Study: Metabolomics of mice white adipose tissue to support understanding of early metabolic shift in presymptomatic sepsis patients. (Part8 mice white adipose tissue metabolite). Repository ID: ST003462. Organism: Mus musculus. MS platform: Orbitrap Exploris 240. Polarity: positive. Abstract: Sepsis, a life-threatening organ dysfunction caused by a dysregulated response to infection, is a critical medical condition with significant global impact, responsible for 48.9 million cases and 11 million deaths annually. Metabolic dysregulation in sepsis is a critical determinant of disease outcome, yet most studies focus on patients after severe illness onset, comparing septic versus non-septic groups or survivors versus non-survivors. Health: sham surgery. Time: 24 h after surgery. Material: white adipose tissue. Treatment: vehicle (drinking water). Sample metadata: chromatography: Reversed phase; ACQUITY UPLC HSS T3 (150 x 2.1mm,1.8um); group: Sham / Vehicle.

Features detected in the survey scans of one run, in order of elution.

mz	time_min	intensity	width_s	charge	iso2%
156.102	6.46	2.9e5	3	-	-
433.491	6.46	2.4e5	3	-	-
633.356	6.46	2.4e5	3	3	-
202.107	6.46	1.6e5	3	-	-
334.141	6.46	1.4e5	4	-	-
402.734	6.46	1.4e5	3	-	-
462.291	6.46	1.2e5	3	-	-
550.334	6.46	1.2e5	4	-	-
547.305	6.46	1.0e5	5	-	-
139.075	6.46	9.0e4	17	-	-
421.256	6.47	9.6e5	3	1	-
583.378	6.47	5.2e5	6	2	-
706.386	6.47	4.1e5	3	2	-
744.893	6.47	3.5e5	3	2	-
389.588	6.47	2.4e5	6	3	-
620.351	6.47	2.3e5	3	-	-
687.379	6.47	2.0e5	3	-	-
824.094	6.47	1.6e5	3	-	-
458.587	6.47	1.5e5	3	3	-
732.640	6.47	1.4e5	3	-	-
650.360	6.47	1.3e5	4	-	-
276.134	6.48	9.6e5	3	-	-
117.070	6.48	9.0e5	4	-	-
371.228	6.48	7.6e5	3	-	-
205.083	6.48	6.6e5	3	-	-
573.817	6.48	6.1e5	3	2	-
430.302	6.48	4.2e5	3	-	-
86.096	6.48	3.6e5	3	-	-
267.168	6.48	3.0e5	3	-	-
359.229	6.48	2.8e5	5	-	-
444.318	6.48	2.6e5	3	-	-
658.861	6.48	2.0e5	3	-	-
249.127	6.48	2.0e5	5	-	-
460.239	6.48	1.9e5	3	-	-
222.149	6.48	1.2e5	3	-	-
146.081	6.48	1.1e5	165	-	-
732.529	6.48	9.3e4	3	-	-
536.299	6.49	9.0e5	3	-	-
455.735	6.49	3.8e5	3	-	-
575.806	6.49	2.3e5	3	2	-
